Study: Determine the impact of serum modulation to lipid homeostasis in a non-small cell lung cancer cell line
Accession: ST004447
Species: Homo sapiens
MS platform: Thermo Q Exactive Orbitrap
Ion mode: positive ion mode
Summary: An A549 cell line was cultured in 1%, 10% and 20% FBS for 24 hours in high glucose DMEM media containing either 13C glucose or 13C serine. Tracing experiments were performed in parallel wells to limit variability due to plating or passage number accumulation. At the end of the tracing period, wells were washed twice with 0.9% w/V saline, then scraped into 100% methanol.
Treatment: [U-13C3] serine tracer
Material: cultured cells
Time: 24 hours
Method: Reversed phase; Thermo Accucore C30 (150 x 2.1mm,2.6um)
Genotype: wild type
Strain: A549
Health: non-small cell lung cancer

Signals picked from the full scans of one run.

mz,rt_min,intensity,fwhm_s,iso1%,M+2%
248.149,2.25,4.1e5,25,-,-
258.170,2.25,3.1e5,25,-,-
227.128,2.25,2.9e5,28,-,-
329.157,2.25,2.5e5,22,-,-
215.125,2.25,2.1e5,19,-,-
256.154,2.25,1.8e5,24,-,-
355.136,2.25,1.5e5,18,-,-
349.199,2.25,1.4e5,23,-,-
265.143,2.25,1.4e5,5,-,-
415.194,2.25,1.3e5,18,-,-
469.204,2.25,1.3e5,18,-,-
251.089,2.25,1.2e5,12,-,-
255.120,2.25,1.2e5,16,-,-
423.162,2.25,1.1e5,13,-,-
262.165,2.26,5.6e5,26,-,-
355.115,2.26,5.4e5,26,-,-
292.175,2.26,4.9e5,25,-,-
311.089,2.26,4.8e5,23,-,-
276.180,2.26,4.8e5,28,-,-
293.135,2.26,4.1e5,20,-,-
253.104,2.26,4.0e5,21,-,-
313.162,2.26,3.9e5,23,-,-
462.269,2.26,3.7e5,34,-,-
437.214,2.26,3.5e5,22,-,-
286.164,2.26,3.3e5,24,-,-
337.125,2.26,3.1e5,21,-,-
325.105,2.26,2.9e5,26,-,-
457.240,2.26,2.9e5,26,-,-
283.153,2.26,2.8e5,9,-,-
279.159,2.26,2.3e5,56,-,-
439.194,2.26,2.1e5,19,-,-
497.235,2.26,2.0e5,25,-,-
209.117,2.26,2.0e5,31,-,-
407.167,2.26,1.9e5,21,-,-
229.143,2.26,1.7e5,29,-,-
435.199,2.26,1.7e5,23,-,-
258.133,2.26,1.6e5,19,-,-
231.123,2.26,1.6e5,23,-,-
479.225,2.26,1.5e5,18,-,-
405.188,2.26,1.5e5,22,-,-
328.175,2.26,1.4e5,24,-,-
465.209,2.26,1.4e5,18,-,-
374.181,2.26,1.4e5,24,-,-
240.180,2.26,1.3e5,19,-,-
539.283,2.26,1.3e5,29,-,-
555.278,2.26,1.3e5,29,-,-
457.204,2.26,1.3e5,23,-,-
264.180,2.26,1.1e5,23,-,-
323.089,2.26,1.0e5,12,-,-
225.109,2.26,9.6e4,13,-,-
351.178,2.27,5.9e5,21,-,-
288.180,2.27,5.4e5,28,-,-
330.191,2.27,5.3e5,26,-,-
590.229,2.27,5.0e5,34,-,-
404.228,2.27,5.0e5,28,-,-
379.172,2.27,4.8e5,20,-,-
365.193,2.27,4.7e5,23,-,-
327.141,2.27,4.5e5,20,-,-
439.230,2.27,4.4e5,25,-,-
273.167,2.27,3.1e5,18,-,-
299.185,2.27,2.4e5,31,-,-
467.225,2.27,2.4e5,22,-,-
443.225,2.27,2.3e5,24,-,-
400.233,2.27,2.2e5,31,-,-
422.238,2.27,2.0e5,32,-,-
213.112,2.27,1.9e5,26,-,-
511.251,2.27,1.9e5,23,-,-
323.125,2.27,1.9e5,24,-,-
335.183,2.27,1.8e5,23,-,-
453.245,2.27,1.7e5,27,-,-
287.149,2.27,1.6e5,28,-,-
464.249,2.27,1.6e5,31,-,-
415.230,2.27,1.6e5,25,-,-
393.152,2.27,1.5e5,17,-,-
494.296,2.27,1.5e5,34,-,-
399.237,2.27,1.4e5,31,-,-
476.249,2.27,1.3e5,26,-,-
493.240,2.27,1.3e5,17,-,-
525.266,2.27,1.2e5,15,-,-
361.162,2.27,1.2e5,15,-,-
333.167,2.27,1.2e5,8,-,-
303.180,2.27,1.2e5,21,-,-
431.168,2.27,1.1e5,22,-,-
339.178,2.28,5.3e5,21,-,-
357.188,2.28,3.2e5,22,-,-
349.162,2.28,3.1e5,17,-,-
469.241,2.28,2.6e5,23,-,-
421.183,2.28,1.9e5,22,-,-
406.207,2.28,1.7e5,29,-,-
318.155,2.28,1.7e5,23,-,-
275.168,2.28,1.7e5,21,-,-
518.296,2.28,1.6e5,31,-,-
433.262,2.28,1.5e5,28,-,-
502.300,2.28,1.5e5,37,-,-
397.126,2.28,1.4e5,26,-,-
403.172,2.28,1.3e5,25,-,-
285.109,2.28,1.3e5,25,-,-
541.298,2.28,1.2e5,15,-,-
349.205,2.28,1.0e5,18,-,-
388.233,2.29,5.5e5,29,-,-
